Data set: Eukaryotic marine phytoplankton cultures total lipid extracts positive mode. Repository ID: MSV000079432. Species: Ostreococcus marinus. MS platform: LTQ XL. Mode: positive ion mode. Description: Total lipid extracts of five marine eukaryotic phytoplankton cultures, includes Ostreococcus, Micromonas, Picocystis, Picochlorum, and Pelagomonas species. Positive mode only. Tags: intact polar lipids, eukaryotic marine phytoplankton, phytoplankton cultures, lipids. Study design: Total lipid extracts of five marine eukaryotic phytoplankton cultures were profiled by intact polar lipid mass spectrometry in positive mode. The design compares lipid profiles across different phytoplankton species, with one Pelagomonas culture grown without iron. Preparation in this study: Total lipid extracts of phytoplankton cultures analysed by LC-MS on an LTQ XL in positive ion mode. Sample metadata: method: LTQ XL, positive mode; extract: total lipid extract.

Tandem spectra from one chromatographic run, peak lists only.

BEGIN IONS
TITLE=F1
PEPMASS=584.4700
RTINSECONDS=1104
567.2715 100
568.2796 23
371.1761 23
372.2360 4
END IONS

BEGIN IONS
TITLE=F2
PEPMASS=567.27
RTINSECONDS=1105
371.1912 100
329.0107 12
327.2244 11
479.2708 11
221.0855 11
177.0542 10
283.1105 8
523.2170 8
265.1058 6
196.8959 5
END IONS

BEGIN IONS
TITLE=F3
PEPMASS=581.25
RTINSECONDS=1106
371.2429 100
176.9671 18
343.0452 17
493.2254 15
537.2891 12
221.1370 11
299.1415 10
283.1970 10
265.1032 9
327.1638 9
END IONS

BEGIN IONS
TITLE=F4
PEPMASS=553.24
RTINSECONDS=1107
371.1526 100
177.0646 11
221.1051 11
283.2013 9
315.1083 7
265.0309 7
509.2952 7
327.1370 6
465.2118 5
END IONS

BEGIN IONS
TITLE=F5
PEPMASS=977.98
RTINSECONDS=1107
699.2505 100
698.1212 92
700.2880 60
959.8625 54
960.9760 35
946.1319 24
691.8745 22
666.1516 19
640.1094 19
667.0849 18
END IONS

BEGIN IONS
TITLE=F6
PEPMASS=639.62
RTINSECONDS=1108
324.2823 100
298.2950 20
325.3630 18
END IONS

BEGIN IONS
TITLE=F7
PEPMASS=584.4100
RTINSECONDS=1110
567.2394 100
371.1926 28
568.3734 21
END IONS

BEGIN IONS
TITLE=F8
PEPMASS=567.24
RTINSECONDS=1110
371.2629 100
177.0220 19
221.0565 14
329.2479 13
283.2090 11
265.1863 9
523.3438 8
479.3282 7
327.2459 6
285.0298 5
END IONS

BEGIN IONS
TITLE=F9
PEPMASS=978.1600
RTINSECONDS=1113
699.0477 100
700.2151 97
698.2269 78
697.5737 41
960.9563 36
959.6202 32
961.8062 32
862.8234 26
783.0356 25
640.1693 24
END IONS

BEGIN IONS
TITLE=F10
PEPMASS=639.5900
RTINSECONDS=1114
324.2792 100
298.2797 20
325.2607 17
END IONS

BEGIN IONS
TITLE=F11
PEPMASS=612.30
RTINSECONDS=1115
595.2922 100
324.3028 24
296.2476 12
371.2026 7
553.3166 5
357.0716 5
325.3660 4
END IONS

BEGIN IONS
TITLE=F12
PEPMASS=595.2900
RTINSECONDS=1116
371.1674 100
357.1340 42
313.1476 41
551.3040 34
221.0747 30
507.3409 24
177.0608 22
309.1287 20
265.0728 15
283.1616 10
END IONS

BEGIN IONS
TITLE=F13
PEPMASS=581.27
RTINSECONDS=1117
371.1607 100
343.0797 38
299.1315 30
493.3088 23
537.2095 21
177.0707 19
265.0917 18
221.0052 15
283.1746 12
327.1946 10
END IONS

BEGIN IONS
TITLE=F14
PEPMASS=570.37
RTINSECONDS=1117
553.2593 100
371.1731 23
554.2650 11
END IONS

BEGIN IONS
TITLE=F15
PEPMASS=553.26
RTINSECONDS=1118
371.1737 100
314.9716 13
177.0485 12
220.9464 10
283.1915 9
327.2173 7
265.0717 6
309.0352 6
465.2389 6
509.3687 5
END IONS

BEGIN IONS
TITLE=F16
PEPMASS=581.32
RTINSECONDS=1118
371.1393 100
343.1684 57
299.2514 40
579.6772 34
537.2481 33
493.3412 31
177.0902 26
327.2416 25
265.1556 20
221.0842 17
END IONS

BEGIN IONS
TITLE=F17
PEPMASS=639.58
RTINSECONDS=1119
324.3099 100
298.2874 21
325.2829 15
621.3531 8
END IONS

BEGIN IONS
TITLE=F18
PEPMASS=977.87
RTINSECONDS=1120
690.8202 100
699.1835 78
700.2690 73
698.0781 63
958.5638 36
863.0085 34
909.7418 33
959.5273 31
837.9623 23
682.2009 18
END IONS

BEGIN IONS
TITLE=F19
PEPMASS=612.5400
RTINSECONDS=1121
595.2814 100
324.2356 27
296.2661 15
596.3686 7
325.2811 6
371.2252 6
357.1261 5
553.1924 5
END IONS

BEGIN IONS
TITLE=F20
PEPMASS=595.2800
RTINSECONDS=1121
371.1471 100
313.0528 38
357.2522 36
507.3386 34
551.3340 24
265.0818 20
177.0266 17
221.1223 16
327.1639 15
353.1744 11
END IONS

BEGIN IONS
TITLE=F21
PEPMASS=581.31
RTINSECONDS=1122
371.2416 100
343.1076 48
299.1657 48
493.2956 35
177.0653 25
537.3115 24
265.0634 21
221.1084 19
309.1449 14
283.1480 13
END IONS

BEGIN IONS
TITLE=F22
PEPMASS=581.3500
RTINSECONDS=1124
371.1625 100
343.1490 47
299.2748 43
537.2717 31
579.6545 31
176.9866 29
493.4244 28
221.0279 20
265.1028 19
327.2816 13
END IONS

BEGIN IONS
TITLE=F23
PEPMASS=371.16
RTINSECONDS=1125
177.0785 100
133.0327 99
327.1641 45
283.1269 43
221.1161 28
264.9367 16
239.0400 11
353.1707 7
309.1942 5
END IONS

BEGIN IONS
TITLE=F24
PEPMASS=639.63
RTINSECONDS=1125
324.3077 100
323.3723 32
621.3596 30
298.2419 18
325.2951 17
END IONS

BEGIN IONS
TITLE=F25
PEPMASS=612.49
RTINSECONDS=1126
595.3123 100
324.3287 39
296.2868 31
325.3928 6
371.1769 6
297.3047 6
298.3084 5
END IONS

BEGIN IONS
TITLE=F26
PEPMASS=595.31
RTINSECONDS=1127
371.2643 100
313.0487 45
551.2533 41
357.2711 41
176.9988 36
507.3965 35
221.1118 19
265.0956 17
327.3088 14
309.1434 13
END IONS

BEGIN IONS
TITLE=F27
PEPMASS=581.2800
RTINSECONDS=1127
371.1329 100
343.1524 50
299.1141 46
493.3432 30
537.2368 30
177.0543 22
265.0656 19
221.0804 19
309.1057 16
327.2191 13
END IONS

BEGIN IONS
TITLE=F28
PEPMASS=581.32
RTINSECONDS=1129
371.1648 100
343.1409 52
299.0944 49
493.3528 31
537.2298 30
177.0821 26
221.0856 20
265.1142 18
327.3122 14
579.6786 14
END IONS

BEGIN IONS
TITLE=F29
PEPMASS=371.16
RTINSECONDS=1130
133.0366 100
176.9929 87
283.1113 34
327.1819 32
353.1171 26
221.1589 26
265.1553 20
239.1828 5
309.0774 4
179.1284 4
END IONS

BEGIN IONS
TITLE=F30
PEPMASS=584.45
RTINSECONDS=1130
567.2525 100
296.2292 30
371.2113 11
568.2883 10
297.2361 7
501.4551 6
END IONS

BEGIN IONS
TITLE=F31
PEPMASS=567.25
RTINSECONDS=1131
371.2521 100
329.0634 49
285.1464 37
479.2545 33
177.0413 29
523.2060 28
221.1381 18
265.0411 18
283.1227 15
309.1601 14
END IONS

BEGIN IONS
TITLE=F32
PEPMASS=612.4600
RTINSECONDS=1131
595.3636 100
296.2224 75
324.2374 69
297.3072 14
325.2770 14
298.2879 11
270.2719 8
371.1831 7
357.0976 4
END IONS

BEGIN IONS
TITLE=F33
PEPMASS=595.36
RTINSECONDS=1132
371.2214 100
357.1514 68
313.1257 57
221.0978 27
507.3188 27
177.1174 22
551.4171 20
265.1012 18
327.1402 12
309.0849 10
END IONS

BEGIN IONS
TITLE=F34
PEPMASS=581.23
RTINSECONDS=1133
371.1861 100
343.0814 57
299.1733 44
493.3055 32
537.2964 29
177.0264 25
265.0282 18
221.1034 15
283.1206 12
353.2157 11
END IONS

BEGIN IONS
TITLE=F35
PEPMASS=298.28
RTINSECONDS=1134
85.0713 100
282.6931 11
END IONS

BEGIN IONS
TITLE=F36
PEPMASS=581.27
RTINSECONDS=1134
371.1781 100
343.1120 52
299.0812 47
493.3473 37
295.2811 29
177.0829 28
537.2419 26
221.0009 22
265.0815 21
309.1771 13
END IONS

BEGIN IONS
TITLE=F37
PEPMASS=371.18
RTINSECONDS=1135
133.0346 100
177.0866 88
283.0703 59
265.0565 32
327.2099 28
221.0425 20
353.1689 8
175.0596 5
239.1621 5
END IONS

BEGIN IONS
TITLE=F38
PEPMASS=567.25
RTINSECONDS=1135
371.1788 100
329.0275 46
479.2803 41
285.1345 39
177.0482 30
523.2637 27
221.1140 21
565.6547 18
265.0848 17
309.2194 15
END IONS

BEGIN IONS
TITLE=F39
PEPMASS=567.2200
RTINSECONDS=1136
371.1456 100
329.0658 44
285.1240 37
177.0090 29
479.3376 29
523.2792 28
221.0502 20
265.0901 17
327.2116 11
309.0823 10
END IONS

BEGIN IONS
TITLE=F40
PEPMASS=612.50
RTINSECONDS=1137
296.2797 100
324.2232 74
595.2770 54
298.2766 18
297.2712 16
325.2466 14
270.2577 8
295.2587 5
299.2721 4
371.1356 4
END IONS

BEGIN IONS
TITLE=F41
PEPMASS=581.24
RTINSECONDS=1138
371.1535 100
343.0820 53
299.0948 43
493.3424 30
537.2630 29
177.0523 27
220.9988 22
265.0780 16
283.0681 13
327.2010 12
END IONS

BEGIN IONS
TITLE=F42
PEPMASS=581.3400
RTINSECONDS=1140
371.2324 100
343.1235 47
295.3354 44
299.2246 37
493.3840 32
537.2100 28
177.0965 23
221.0779 17
265.0954 16
309.1942 13
END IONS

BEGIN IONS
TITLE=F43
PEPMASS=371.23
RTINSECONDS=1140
177.0685 100
132.9985 99
327.2392 47
283.1648 46
265.0558 44
221.0551 19
353.2185 17
175.0746 5
END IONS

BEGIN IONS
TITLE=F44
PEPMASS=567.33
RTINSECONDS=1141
371.2429 100
329.1339 47
285.1223 41
479.2217 27
523.2435 24
176.9858 23
221.1059 20
265.0768 18
309.1218 14
353.1943 10
END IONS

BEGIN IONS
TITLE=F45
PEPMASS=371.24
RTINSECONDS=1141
133.0861 100
177.0239 64
283.2242 18
327.2028 17
353.0913 10
265.0248 9
220.9744 9
309.1750 7
239.2917 4
END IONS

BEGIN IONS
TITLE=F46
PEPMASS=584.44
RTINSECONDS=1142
567.2690 100
296.2681 28
568.2293 14
371.1703 8
297.3032 5
270.3074 5
END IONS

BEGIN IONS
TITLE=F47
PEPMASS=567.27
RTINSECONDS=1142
371.1890 100
329.0468 45
285.1527 40
479.2354 29
177.1263 25
523.3410 23
265.1272 18
221.1629 17
327.2005 14
283.1526 12
END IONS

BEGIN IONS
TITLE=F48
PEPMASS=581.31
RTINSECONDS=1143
371.1156 100
343.1456 54
299.1160 47
537.3682 36
493.3671 35
265.0581 21
221.0967 21
177.0914 19
309.0703 13
327.2186 13
END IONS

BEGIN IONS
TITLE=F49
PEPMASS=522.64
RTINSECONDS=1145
298.2850 100
270.2698 82
299.3248 19
END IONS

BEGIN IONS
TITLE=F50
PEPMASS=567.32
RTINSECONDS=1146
371.2060 100
329.0432 47
285.1792 40
479.2976 32
523.2341 31
177.0869 23
221.0447 22
265.1180 20
327.2160 12
283.1701 11
END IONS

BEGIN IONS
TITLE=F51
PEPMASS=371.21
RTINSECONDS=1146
133.0204 100
176.9752 76
283.0603 52
221.1350 37
327.1956 30
265.1108 28
353.1383 6
219.1295 6
END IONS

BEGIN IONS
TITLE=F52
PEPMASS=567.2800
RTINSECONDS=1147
371.2347 100
329.1477 50
285.0692 41
177.0872 32
479.2348 30
523.3397 29
221.0161 20
264.9999 18
283.1086 13
353.2010 11
END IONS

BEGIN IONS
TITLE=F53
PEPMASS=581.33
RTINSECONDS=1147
371.1802 100
295.2661 79
343.0544 54
299.2196 39
537.2383 31
493.3788 30
177.0978 23
221.1008 19
265.0823 18
327.1558 17
END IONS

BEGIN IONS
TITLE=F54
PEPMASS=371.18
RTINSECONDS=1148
177.0219 100
133.0514 96
283.1664 55
327.2397 36
221.1522 24
265.0650 20
353.1720 13
175.0140 13
239.1628 11
309.0833 11
END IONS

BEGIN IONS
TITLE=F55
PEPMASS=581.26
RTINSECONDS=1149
371.1199 100
343.1324 48
299.1302 47
537.3483 34
493.3083 29
177.0078 23
221.0177 20
265.0811 19
283.1372 14
327.2338 10
END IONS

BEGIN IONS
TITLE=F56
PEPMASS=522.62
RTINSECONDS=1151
298.3179 100
270.2726 74
END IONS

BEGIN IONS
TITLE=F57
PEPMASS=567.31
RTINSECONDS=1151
371.1792 100
329.1174 53
285.1232 42
479.3619 33
523.3376 30
177.0638 26
265.0143 26
221.0418 22
283.1503 12
309.1418 11
END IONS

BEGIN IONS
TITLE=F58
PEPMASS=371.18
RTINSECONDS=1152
132.9838 100
177.0320 82
283.1511 41
327.1726 30
221.1252 26
265.0860 18
353.1453 15
195.1194 9
309.0101 7
239.1055 7
END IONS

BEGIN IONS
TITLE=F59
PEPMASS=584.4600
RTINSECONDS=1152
567.2962 100
568.3218 15
296.2972 10
371.1883 7
END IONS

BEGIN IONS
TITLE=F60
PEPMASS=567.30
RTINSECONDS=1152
371.2144 100
329.0750 53
285.0887 43
479.2195 33
523.2703 30
177.0589 28
265.1246 26
220.9965 20
309.1603 13
327.2206 12
END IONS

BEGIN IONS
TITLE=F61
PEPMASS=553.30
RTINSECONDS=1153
371.2003 100
271.0646 39
315.0973 38
509.2858 34
177.0996 28
265.0632 25
465.2692 21
221.1519 15
353.1479 11
327.1883 11
END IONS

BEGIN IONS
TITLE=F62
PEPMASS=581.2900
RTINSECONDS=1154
371.1710 100
343.0676 49
299.1895 44
493.3268 37
537.2587 33
177.0587 26
221.0809 21
265.1129 20
283.2092 16
327.2156 10
END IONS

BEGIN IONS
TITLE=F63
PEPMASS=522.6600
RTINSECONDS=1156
298.2971 100
270.2809 83
299.3487 19
296.3317 4
END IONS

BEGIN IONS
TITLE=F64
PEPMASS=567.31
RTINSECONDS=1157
371.1301 100
329.0060 55
285.1485 43
479.3058 34
176.9848 30
523.2756 27
220.9976 21
265.0588 19
309.0716 13
327.2388 12
END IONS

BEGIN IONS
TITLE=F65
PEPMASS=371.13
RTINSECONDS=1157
133.0481 100
176.9855 85
327.2386 35
283.2018 31
221.1487 31
265.2532 11
353.2693 10
239.1903 7
194.9632 4
END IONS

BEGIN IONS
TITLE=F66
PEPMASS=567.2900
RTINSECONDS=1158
371.1585 100
329.1733 51
285.0966 44
479.3806 36
176.9880 30
523.3273 24
265.0722 19
221.1266 14
283.1430 13
309.1881 10
END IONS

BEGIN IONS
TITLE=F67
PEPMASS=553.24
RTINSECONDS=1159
371.1742 100
315.1343 45
271.1366 32
176.9596 30
465.2965 26
509.3307 26
264.9755 24
221.0931 22
309.1262 15
353.1514 15
END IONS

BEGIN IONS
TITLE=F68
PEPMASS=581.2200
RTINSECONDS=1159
371.2030 100
343.1365 62
299.2268 41
493.3250 35
537.3730 27
177.0541 25
265.1039 20
221.1259 20
327.0722 13
309.1161 11
END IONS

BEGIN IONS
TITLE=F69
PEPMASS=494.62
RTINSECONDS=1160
270.2794 100
298.3086 27
242.2291 16
268.2832 4
END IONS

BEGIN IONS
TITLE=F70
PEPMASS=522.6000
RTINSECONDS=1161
298.3051 100
270.2718 81
299.3104 19
271.2859 16
END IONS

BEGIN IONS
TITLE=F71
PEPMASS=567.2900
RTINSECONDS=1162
371.2378 100
329.0919 51
285.1272 45
523.2358 31
479.2816 29
177.0961 25
265.0638 20
221.1240 19
309.1016 14
283.0527 10
END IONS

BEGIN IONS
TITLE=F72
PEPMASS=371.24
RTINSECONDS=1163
132.9947 100
177.1232 73
327.2919 32
283.0933 26
265.1288 22
221.1466 21
353.2490 14
309.3380 10
195.1058 7
END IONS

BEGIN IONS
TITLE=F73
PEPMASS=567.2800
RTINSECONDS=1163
371.1802 100
329.0204 48
285.0889 35
479.2408 29
523.2558 27
177.0679 23
221.1199 23
265.0836 18
309.0384 12
283.0940 12
END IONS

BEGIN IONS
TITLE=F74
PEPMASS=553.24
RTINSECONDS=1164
371.2403 100
315.1119 44
271.1238 36
465.2703 30
177.0577 30
509.2729 29
265.0207 24
221.1247 16
309.1652 12
327.2505 12
END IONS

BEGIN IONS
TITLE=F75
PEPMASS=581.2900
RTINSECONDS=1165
371.2183 100
343.0764 50
299.1802 48
537.3027 29
177.0406 27
493.3333 26
221.0929 17
265.0728 17
353.0760 10
283.1564 10
END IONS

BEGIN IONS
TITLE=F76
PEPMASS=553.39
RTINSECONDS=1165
371.2224 100
315.0671 54
551.6121 43
271.0656 42
465.3483 32
176.9933 31
509.2985 24
221.0574 21
265.1050 19
299.3629 16
END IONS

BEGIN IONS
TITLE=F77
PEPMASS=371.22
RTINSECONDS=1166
133.0564 100
177.0378 86
283.1401 41
221.1315 22
353.1446 21
265.0664 21
239.0089 13
326.8722 9
195.1052 7
175.0602 6
END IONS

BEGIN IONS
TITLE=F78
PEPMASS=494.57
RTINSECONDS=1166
270.2779 100
242.2221 19
271.2766 17
268.3329 5
END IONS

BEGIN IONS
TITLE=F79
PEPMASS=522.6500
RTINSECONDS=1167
298.2775 100
270.2728 85
271.2685 15
296.2992 4
268.3179 4
END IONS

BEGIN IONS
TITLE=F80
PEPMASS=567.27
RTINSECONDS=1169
371.2277 100
329.1082 56
285.0887 44
177.0776 37
523.3286 32
479.3356 28
221.0622 23
265.0983 21
309.1475 11
353.1531 11
END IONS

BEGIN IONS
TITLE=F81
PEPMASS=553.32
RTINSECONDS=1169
371.1506 100
315.0718 42
271.1320 32
509.3361 29
176.9557 27
465.2284 26
220.9961 21
265.0308 20
309.1151 14
283.1398 12
END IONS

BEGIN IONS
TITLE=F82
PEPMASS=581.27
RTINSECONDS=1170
371.1599 100
343.1419 51
299.1347 40
493.2979 29
177.0863 23
537.3987 21
221.0977 17
265.0811 17
255.1568 11
327.1642 11
END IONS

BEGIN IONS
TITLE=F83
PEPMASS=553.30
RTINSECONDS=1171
371.1597 100
315.0856 52
551.6312 42
271.1551 39
177.0105 30
465.2193 29
509.3304 27
265.0861 24
221.0910 20
327.2529 13
END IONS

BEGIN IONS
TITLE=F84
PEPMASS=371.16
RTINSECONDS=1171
133.0600 100
177.1016 82
283.1282 40
327.1812 22
221.0958 21
264.9144 17
353.0937 10
239.1021 5
195.1583 5
309.2928 5
END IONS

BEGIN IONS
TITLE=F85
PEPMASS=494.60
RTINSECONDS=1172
270.2425 100
298.2842 38
242.2273 23
299.3432 7
268.2825 5
END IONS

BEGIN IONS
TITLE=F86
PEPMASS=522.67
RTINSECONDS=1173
298.2816 100
270.2820 78
299.2617 18
296.3448 5
END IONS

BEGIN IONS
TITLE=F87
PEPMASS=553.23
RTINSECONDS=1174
371.1291 100
315.0206 48
271.0723 46
465.2898 32
509.3885 29
177.0334 27
265.1130 18
221.0062 17
309.0516 15
327.2147 13
END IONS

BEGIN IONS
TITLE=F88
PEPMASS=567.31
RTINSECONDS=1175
371.1673 100
285.1817 44
329.1472 44
523.2730 26
176.9989 25
479.3165 25
221.0880 18
265.1491 17
309.1280 13
283.0514 10
END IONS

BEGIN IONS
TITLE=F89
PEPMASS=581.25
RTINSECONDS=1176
371.1682 100
343.0098 55
299.1428 48
493.2465 36
537.2846 35
177.0136 30
264.9873 28
255.1607 25
221.0781 19
283.1364 18
END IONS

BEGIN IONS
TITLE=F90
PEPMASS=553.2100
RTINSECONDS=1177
371.2277 100
315.1028 50
271.1384 44
551.5964 36
465.2092 31
177.0229 29
221.0694 25
509.4409 25
265.0324 17
299.3618 14
END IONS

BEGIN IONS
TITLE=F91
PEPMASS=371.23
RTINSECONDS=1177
133.0253 100
177.0750 88
327.2114 44
283.1913 39
221.0569 26
265.0578 22
353.1746 5
END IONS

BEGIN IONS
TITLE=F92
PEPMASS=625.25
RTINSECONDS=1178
415.2512 100
371.2657 11
327.1816 11
221.0921 10
265.1152 9
343.0740 7
581.1296 7
177.1223 7
309.1061 6
537.1908 5
END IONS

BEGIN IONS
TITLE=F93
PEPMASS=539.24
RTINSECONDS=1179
371.1376 100
301.0952 41
257.1144 36
451.2326 33
177.0728 28
495.2644 26
265.0640 21
221.0605 19
327.2100 11
283.0541 11
END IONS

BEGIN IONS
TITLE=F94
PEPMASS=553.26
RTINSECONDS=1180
371.2454 100
315.0334 48
465.3331 34
271.1229 33
176.9870 31
509.3134 28
221.1637 24
265.0135 17
309.1536 14
283.1827 10
END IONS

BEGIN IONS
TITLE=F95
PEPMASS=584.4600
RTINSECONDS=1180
567.2418 100
296.2774 25
568.2654 16
371.2368 7
297.3274 4
END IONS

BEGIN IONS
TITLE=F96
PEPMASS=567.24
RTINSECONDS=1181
371.3036 100
329.0266 52
285.1415 50
479.2545 29
221.0665 27
177.0688 26
523.3528 25
265.1066 21
327.1746 13
353.0698 12
END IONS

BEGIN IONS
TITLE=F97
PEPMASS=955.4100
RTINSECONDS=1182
677.1940 100
627.1507 100
645.1852 80
555.1824 15
609.1094 7
644.0156 5
595.1844 4
END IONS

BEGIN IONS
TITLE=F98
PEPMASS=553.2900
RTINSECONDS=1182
371.1541 100
315.1210 53
551.6183 45
271.0889 42
509.2531 32
177.0958 29
465.2395 27
221.0679 21
265.0551 16
496.1735 15
END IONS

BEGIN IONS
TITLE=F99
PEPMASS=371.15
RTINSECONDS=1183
133.0268 100
177.0625 77
327.1769 35
283.1670 34
221.1060 22
265.0041 17
195.0664 9
308.9423 8
353.1637 7
239.1573 6
END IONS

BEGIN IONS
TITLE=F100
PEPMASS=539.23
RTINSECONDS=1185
371.2577 100
257.1781 52
301.1041 48
495.2317 31
451.3230 31
177.0569 28
265.0307 19
221.0595 18
283.1340 12
353.1453 11
END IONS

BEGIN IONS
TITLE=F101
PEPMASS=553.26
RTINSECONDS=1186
371.1603 100
315.0702 46
271.1268 46
177.0533 30
465.2901 26
509.3591 25
264.9818 24
221.0238 19
283.1389 14
309.0906 12
END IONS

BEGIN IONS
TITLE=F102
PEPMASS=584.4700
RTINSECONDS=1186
567.2507 100
296.2698 24
568.2539 16
371.2566 8
297.2432 5
END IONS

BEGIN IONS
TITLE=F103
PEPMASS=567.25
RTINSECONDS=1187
371.2499 100
285.1522 49
329.1861 40
479.2786 34
177.1073 27
523.2496 25
265.1653 20
220.9734 17
327.2059 13
283.1354 11
END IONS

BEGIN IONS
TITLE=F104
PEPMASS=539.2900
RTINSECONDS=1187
371.1798 100
301.0120 47
257.1404 39
495.2886 32
451.2068 30
177.0865 30
221.0739 20
265.0842 20
309.1312 14
327.1255 13
END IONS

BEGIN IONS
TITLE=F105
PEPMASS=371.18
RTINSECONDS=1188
132.9985 100
177.1324 65
283.1576 29
265.1523 23
221.0176 23
327.2216 21
353.1901 6
309.0914 4
END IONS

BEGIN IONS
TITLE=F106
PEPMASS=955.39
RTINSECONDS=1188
627.0862 100
645.0916 50
677.1619 41
555.1497 20
628.1843 11
646.2241 5
678.1732 4
END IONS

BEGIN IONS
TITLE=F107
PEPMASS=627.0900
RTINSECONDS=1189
555.1298 100
609.1373 39
595.1292 14
556.1633 10
551.2009 6
610.1537 4
567.1818 4
END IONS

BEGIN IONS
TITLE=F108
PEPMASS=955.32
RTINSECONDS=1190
627.1013 100
677.1394 58
645.1927 53
555.1671 17
609.2839 5
END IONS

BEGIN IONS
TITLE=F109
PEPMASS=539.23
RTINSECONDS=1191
371.1547 100
301.0396 40
257.0857 35
451.2921 33
177.0769 28
265.1076 23
495.3511 22
221.1433 19
309.1725 13
353.1529 9
END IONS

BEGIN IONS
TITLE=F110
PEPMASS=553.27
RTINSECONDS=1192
371.1576 100
315.0303 53
271.0853 42
509.3444 35
465.2215 34
177.0936 27
265.0936 22
221.0745 18
327.1882 12
283.1406 12
END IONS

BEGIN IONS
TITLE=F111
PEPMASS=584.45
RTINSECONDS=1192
567.2765 100
296.1993 23
568.3362 13
371.2661 7
297.2844 5
END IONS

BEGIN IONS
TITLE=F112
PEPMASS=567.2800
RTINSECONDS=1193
371.2154 100
329.1855 54
285.1492 49
479.3359 35
177.0799 32
523.2805 26
221.0458 20
265.0733 18
309.1940 11
241.1728 11
END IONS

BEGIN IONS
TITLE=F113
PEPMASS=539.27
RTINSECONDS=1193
371.1913 100
301.0382 47
257.0683 43
451.2431 37
177.0450 29
495.1884 25
221.0802 21
265.0586 17
309.1429 11
327.2245 10
END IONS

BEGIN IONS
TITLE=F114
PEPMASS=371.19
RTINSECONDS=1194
133.0536 100
177.0560 77
327.1929 48
283.1598 44
221.1457 34
265.0893 33
353.3145 14
238.9942 10
195.0591 5
174.9719 4
END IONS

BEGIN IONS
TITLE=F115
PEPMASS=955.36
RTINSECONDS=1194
627.1282 100
645.1161 49
677.1117 38
555.1540 22
628.2050 7
END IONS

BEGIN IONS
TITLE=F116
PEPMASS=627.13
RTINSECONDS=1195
555.1391 100
609.1827 33
595.1761 12
551.1619 8
556.1511 5
567.0952 5
END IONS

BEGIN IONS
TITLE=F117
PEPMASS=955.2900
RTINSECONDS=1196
627.1172 100
645.1149 50
677.1325 40
555.1465 21
END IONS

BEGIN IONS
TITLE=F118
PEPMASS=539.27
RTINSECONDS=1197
371.2668 100
257.1069 45
301.1636 41
177.1158 33
495.1961 27
451.2460 27
221.1237 22
264.9902 17
309.0706 10
327.2237 9
END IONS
